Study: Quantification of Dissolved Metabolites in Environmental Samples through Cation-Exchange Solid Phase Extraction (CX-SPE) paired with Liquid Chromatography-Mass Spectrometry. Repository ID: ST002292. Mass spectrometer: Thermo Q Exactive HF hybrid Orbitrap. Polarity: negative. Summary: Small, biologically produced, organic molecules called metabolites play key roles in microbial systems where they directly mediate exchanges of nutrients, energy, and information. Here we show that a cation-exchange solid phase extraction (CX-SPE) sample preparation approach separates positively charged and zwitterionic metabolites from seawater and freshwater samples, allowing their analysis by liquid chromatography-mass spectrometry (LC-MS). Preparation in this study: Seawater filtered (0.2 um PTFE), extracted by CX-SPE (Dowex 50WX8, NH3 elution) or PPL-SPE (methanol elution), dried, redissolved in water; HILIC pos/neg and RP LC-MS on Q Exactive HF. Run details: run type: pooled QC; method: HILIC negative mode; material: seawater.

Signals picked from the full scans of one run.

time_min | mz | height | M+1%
8.98 | 61.987 | 4.8e6 | -
8.98 | 121.051 | 6.7e5 | -
8.98 | 197.808 | 4.4e5 | -
8.98 | 66.009 | 4.0e5 | -
8.98 | 122.035 | 3.1e5 | -
8.99 | 80.964 | 8.1e5 | -
9.04 | 83.024 | 1.7e6 | -
9.04 | 65.013 | 6.2e5 | -
9.10 | 61.001 | 3.4e5 | -
9.13 | 61.001 | 4.0e5 | -
9.20 | 61.996 | 3.4e5 | -
9.20 | 77.968 | 3.0e5 | -
9.44 | 135.029 | 5.1e5 | -
9.56 | 61.987 | 1.0e7 | -
9.56 | 107.035 | 3.4e6 | 4
9.56 | 132.056 | 1.5e6 | 7
9.56 | 121.051 | 1.3e6 | -
9.56 | 66.009 | 1.0e6 | -
9.56 | 171.067 | 6.4e5 | 7
9.56 | 131.035 | 6.3e5 | -
9.56 | 122.035 | 5.7e5 | -
9.56 | 136.051 | 5.7e5 | -
9.56 | 133.051 | 5.5e5 | -
9.56 | 118.040 | 5.3e5 | -
9.56 | 157.051 | 4.9e5 | 11
9.56 | 206.047 | 4.9e5 | -
9.56 | 175.062 | 4.0e5 | -
9.56 | 147.067 | 4.0e5 | -
9.56 | 90.009 | 3.8e5 | -
9.56 | 108.019 | 3.7e5 | -
9.56 | 135.067 | 3.5e5 | -
9.56 | 146.965 | 3.5e5 | -
9.56 | 95.024 | 3.3e5 | -
9.56 | 189.078 | 3.1e5 | -
9.56 | 162.067 | 3.0e5 | -
9.56 | 173.083 | 2.9e5 | -
9.64 | 124.006 | 3.1e5 | -
9.70 | 230.013 | 9.3e5 | 10
9.72 | 61.987 | 2.7e6 | -
9.75 | 128.032 | 8.9e5 | -
9.75 | 141.066 | 4.8e5 | -
9.76 | 122.035 | 3.5e5 | -
9.78 | 61.017 | 3.5e5 | -
9.91 | 103.039 | 3.1e5 | -
9.92 | 95.975 | 5.9e5 | -
10.00 | 135.944 | 9.0e5 | 4
10.01 | 61.987 | 2.7e6 | -
10.16 | 137.940 | 3.7e5 | 8
10.38 | 129.018 | 6.1e5 | 6
10.52 | 195.051 | 5.6e5 | -
10.57 | 122.035 | 3.2e5 | -
10.58 | 83.024 | 1.6e6 | -
10.58 | 91.029 | 9.9e5 | -
10.58 | 65.013 | 7.7e5 | -
10.58 | 145.051 | 7.3e5 | 8
10.58 | 92.024 | 5.3e5 | -
10.58 | 105.045 | 4.8e5 | -
10.58 | 131.035 | 4.6e5 | -
10.58 | 82.029 | 4.3e5 | -
10.58 | 107.043 | 3.1e5 | -
10.58 | 66.009 | 3.1e5 | -
10.74 | 115.003 | 7.6e5 | -
10.87 | 61.017 | 3.3e5 | -
10.92 | 96.976 | 1.0e6 | -
10.92 | 100.985 | 4.8e5 | -
10.93 | 61.001 | 4.1e5 | -
11.00 | 91.029 | 8.7e5 | -
11.01 | 95.979 | 1.5e6 | -
11.08 | 94.979 | 2.8e7 | -
11.08 | 154.947 | 2.3e6 | -
11.10 | 172.957 | 5.2e6 | -
11.10 | 232.925 | 9.1e5 | -
11.18 | 190.991 | 3.7e5 | 20
11.21 | 76.969 | 4.4e6 | -
11.21 | 174.954 | 3.5e5 | -
11.24 | 121.028 | 8.0e5 | -
11.26 | 165.019 | 2.2e6 | 9
11.28 | 121.051 | 4.6e5 | -
11.34 | 61.987 | 2.4e6 | -
11.39 | 351.041 | 6.7e5 | 10
11.55 | 132.056 | 8.7e5 | -
11.68 | 229.018 | 4.2e5 | -
11.68 | 61.017 | 3.7e5 | -
11.73 | 61.987 | 2.5e6 | -
11.81 | 173.957 | 5.6e5 | -
11.84 | 61.001 | 3.5e5 | -
11.89 | 91.029 | 9.5e5 | -
11.89 | 65.013 | 7.6e5 | -
11.89 | 92.024 | 5.7e5 | -
11.89 | 122.035 | 4.0e5 | -
11.89 | 66.009 | 4.0e5 | -
12.03 | 116.927 | 3.6e5 | -
12.12 | 132.056 | 1.1e6 | -
12.17 | 61.001 | 3.6e5 | -
12.21 | 100.985 | 5.3e5 | -
12.35 | 66.009 | 3.0e5 | -
12.65 | 121.043 | 3.2e6 | 5
12.65 | 353.150 | 2.1e6 | -
12.65 | 117.018 | 2.1e6 | 5
12.68 | 122.035 | 3.1e5 | -
12.68 | 73.028 | 2.9e5 | -
12.75 | 91.029 | 8.6e5 | -
13.11 | 122.035 | 3.3e5 | -
13.30 | 61.987 | 1.9e6 | -
13.30 | 132.056 | 1.1e6 | -
13.30 | 122.035 | 3.4e5 | -
13.40 | 133.013 | 1.6e6 | 5
13.49 | 162.959 | 3.9e5 | -
13.52 | 228.932 | 4.5e5 | -
13.54 | 91.029 | 7.6e5 | -
13.54 | 122.035 | 3.3e5 | -
13.55 | 82.040 | 4.8e5 | -
13.72 | 100.985 | 5.0e5 | -
13.99 | 105.045 | 4.1e5 | -
13.99 | 122.035 | 3.2e5 | -
14.01 | 96.976 | 4.5e5 | -
14.03 | 122.967 | 3.3e5 | -
14.08 | 135.944 | 5.3e5 | -
14.12 | 61.987 | 1.5e6 | -
14.19 | 200.986 | 9.4e6 | 7
14.19 | 99.988 | 1.9e6 | -
14.19 | 155.988 | 9.5e5 | -
14.42 | 122.035 | 4.3e5 | -
14.55 | 61.987 | 1.5e6 | -
14.65 | 61.987 | 1.4e6 | -
14.70 | 88.987 | 2.1e6 | -
14.76 | 138.970 | 5.0e6 | -
14.78 | 79.956 | 5.8e5 | -
14.79 | 61.995 | 4.8e6 | -
14.79 | 61.001 | 4.0e5 | -
14.81 | 194.927 | 4.3e6 | -
14.81 | 118.941 | 2.4e6 | -
14.81 | 216.909 | 1.1e6 | -
14.82 | 96.959 | 6.2e7 | 0
14.82 | 62.996 | 4.0e6 | 2
14.82 | 252.915 | 1.2e6 | -
14.82 | 174.937 | 1.1e6 | -
14.82 | 97.958 | 4.8e5 | -
14.82 | 196.923 | 3.4e5 | -
14.87 | 270.926 | 4.4e5 | -
14.87 | 216.981 | 3.9e5 | -
14.89 | 61.987 | 1.5e6 | -
14.89 | 91.029 | 1.1e6 | -
14.89 | 105.045 | 5.5e5 | -
14.89 | 66.009 | 4.3e5 | -
14.92 | 95.979 | 6.9e5 | -
14.92 | 96.976 | 4.7e5 | -
14.97 | 96.976 | 4.1e5 | -
15.12 | 172.957 | 1.1e6 | -
15.22 | 154.947 | 4.8e5 | -
15.43 | 132.056 | 1.2e6 | -
15.50 | 61.001 | 3.3e5 | -
15.55 | 95.979 | 5.4e5 | -
15.58 | 173.009 | 4.5e5 | -
15.64 | 100.985 | 5.0e5 | -
15.82 | 61.987 | 1.4e6 | -
15.84 | 82.040 | 5.6e5 | -
16.04 | 132.056 | 1.2e6 | -
16.04 | 91.029 | 1.0e6 | -
16.04 | 120.056 | 6.2e5 | -
16.04 | 92.024 | 5.9e5 | -
16.04 | 121.051 | 5.9e5 | -
16.04 | 130.040 | 4.9e5 | -
16.04 | 122.035 | 4.8e5 | -
16.04 | 134.035 | 4.6e5 | -
16.09 | 194.905 | 1.5e6 | -
16.10 | 116.927 | 2.7e6 | -
16.12 | 134.894 | 2.9e5 | -
16.12 | 117.928 | 2.9e5 | -
16.18 | 100.985 | 4.6e5 | -
16.30 | 61.996 | 3.1e5 | -
16.33 | 61.017 | 3.0e5 | -
16.50 | 122.035 | 4.5e5 | -
16.51 | 100.985 | 4.8e5 | -
17.12 | 61.987 | 1.1e6 | -
17.18 | 92.024 | 6.5e5 | -
17.18 | 110.035 | 3.5e5 | -
17.18 | 124.051 | 3.4e5 | -
17.38 | 100.985 | 4.8e5 | -
17.51 | 61.987 | 1.2e6 | -
17.51 | 61.017 | 3.5e5 | -
17.55 | 116.927 | 4.7e5 | -
17.56 | 105.045 | 5.3e5 | -
17.56 | 122.035 | 5.3e5 | 6
17.66 | 95.979 | 5.0e5 | -
17.74 | 120.056 | 6.4e5 | -
17.86 | 61.987 | 1.3e6 | -
17.97 | 61.987 | 1.1e6 | -
18.04 | 96.976 | 3.1e5 | -
18.09 | 61.987 | 1.2e6 | -
18.17 | 61.987 | 1.2e6 | -
18.17 | 61.001 | 3.4e5 | -
18.56 | 120.056 | 7.3e5 | -
18.56 | 92.024 | 6.9e5 | 6
18.56 | 105.045 | 6.5e5 | -
18.56 | 134.035 | 5.8e5 | -
18.56 | 130.040 | 5.5e5 | -
18.56 | 107.024 | 4.6e5 | 6
18.81 | 61.987 | 1.3e6 | -
18.81 | 61.001 | 3.5e5 | -
19.04 | 61.987 | 1.2e6 | -
19.07 | 82.040 | 6.4e5 | -
19.19 | 61.987 | 1.3e6 | -
19.23 | 120.056 | 8.3e5 | -
19.23 | 105.045 | 8.2e5 | -
19.23 | 134.035 | 7.6e5 | -
19.23 | 130.040 | 6.8e5 | -
19.25 | 86.024 | 4.5e5 | -
19.27 | 82.040 | 6.6e5 | -
19.37 | 120.056 | 7.5e5 | -
19.45 | 134.035 | 5.5e5 | -
19.63 | 96.976 | 3.3e5 | -
19.66 | 61.987 | 1.1e6 | -
19.82 | 61.987 | 1.2e6 | -
19.91 | 162.959 | 4.2e5 | -
19.92 | 82.040 | 5.6e5 | -
19.92 | 107.024 | 4.8e5 | 8
19.94 | 134.035 | 6.6e5 | -
20.07 | 95.979 | 4.8e5 | -
20.12 | 61.987 | 1.1e6 | -
20.23 | 82.040 | 5.9e5 | -
20.23 | 121.040 | 3.5e5 | -
20.28 | 135.944 | 4.4e5 | -
20.36 | 61.987 | 1.2e6 | -
20.46 | 61.001 | 3.7e5 | -
20.54 | 156.012 | 9.7e6 | -
20.54 | 82.040 | 6.6e5 | -
20.56 | 61.987 | 1.3e6 | -
20.56 | 61.996 | 3.2e5 | -
20.63 | 96.976 | 3.4e5 | -
20.64 | 94.992 | 1.3e6 | -
20.64 | 157.015 | 6.5e5 | -
20.69 | 92.024 | 8.9e5 | -
20.69 | 226.054 | 5.5e5 | -
20.72 | 122.967 | 3.0e5 | -
20.74 | 61.987 | 1.2e6 | -
20.74 | 74.993 | 3.4e5 | -
20.85 | 92.024 | 8.1e5 | -
20.85 | 158.008 | 4.1e5 | -
20.97 | 154.947 | 3.3e5 | -
20.98 | 100.985 | 5.2e5 | -
21.05 | 61.001 | 3.7e5 | -
21.07 | 90.009 | 5.3e5 | -
21.13 | 106.040 | 8.4e6 | -
21.13 | 109.040 | 3.2e6 | -
21.13 | 83.024 | 3.1e6 | -
21.13 | 91.029 | 1.7e6 | -
21.13 | 145.051 | 1.4e6 | -
21.13 | 68.013 | 1.3e6 | -
21.13 | 65.013 | 1.2e6 | -
21.13 | 82.029 | 8.5e5 | -
21.13 | 120.056 | 8.1e5 | -
21.13 | 82.040 | 6.8e5 | -
21.13 | 81.045 | 6.5e5 | -
21.13 | 107.024 | 6.5e5 | 5
21.13 | 66.009 | 6.4e5 | -
21.13 | 95.024 | 6.1e5 | -
21.13 | 123.055 | 5.3e5 | -
21.13 | 171.067 | 5.1e5 | -
21.13 | 121.040 | 4.3e5 | -
21.13 | 98.024 | 4.1e5 | -
21.13 | 149.046 | 3.8e5 | -
21.13 | 138.066 | 3.3e5 | 8
21.13 | 137.035 | 3.0e5 | -
21.13 | 111.019 | 3.0e5 | -
21.15 | 93.008 | 4.2e5 | -
21.31 | 61.987 | 1.1e6 | -
21.31 | 111.055 | 3.4e5 | -
21.33 | 125.035 | 3.9e5 | -
21.41 | 122.035 | 1.0e6 | -
21.41 | 92.024 | 9.6e5 | -
21.41 | 131.035 | 8.3e5 | -
21.41 | 82.040 | 6.6e5 | -
21.41 | 81.045 | 6.6e5 | -
21.41 | 110.035 | 5.3e5 | 7
21.41 | 108.019 | 4.6e5 | 6
21.41 | 137.035 | 3.0e5 | -
21.44 | 61.987 | 1.1e6 | -
21.49 | 96.976 | 3.0e5 | -
21.50 | 107.035 | 3.2e6 | 4
21.50 | 132.056 | 1.8e6 | -
21.50 | 61.987 | 1.1e6 | -
21.50 | 148.051 | 1.0e6 | -
21.50 | 136.051 | 1.0e6 | -
21.50 | 121.051 | 8.8e5 | -
21.50 | 120.056 | 8.2e5 | -
21.50 | 163.062 | 8.2e5 | -
21.50 | 134.035 | 8.1e5 | -
21.50 | 105.045 | 7.8e5 | -
21.50 | 118.040 | 6.9e5 | -
21.50 | 130.040 | 6.6e5 | 11
21.50 | 150.066 | 5.9e5 | -
21.50 | 157.051 | 5.9e5 | -
21.50 | 86.024 | 5.5e5 | -
21.50 | 133.051 | 5.2e5 | -
21.50 | 159.067 | 5.2e5 | -
21.50 | 175.062 | 5.1e5 | -
21.50 | 124.051 | 4.7e5 | -
21.50 | 107.043 | 4.5e5 | -
21.50 | 162.067 | 4.0e5 | -
21.50 | 97.040 | 3.8e5 | -
21.50 | 147.067 | 3.7e5 | -
21.50 | 189.078 | 3.7e5 | -
21.50 | 228.932 | 3.7e5 | -
21.50 | 186.078 | 3.6e5 | 10
21.50 | 187.062 | 3.1e5 | -
21.50 | 160.051 | 3.1e5 | -
21.50 | 61.001 | 3.1e5 | -
21.50 | 119.024 | 3.0e5 | -
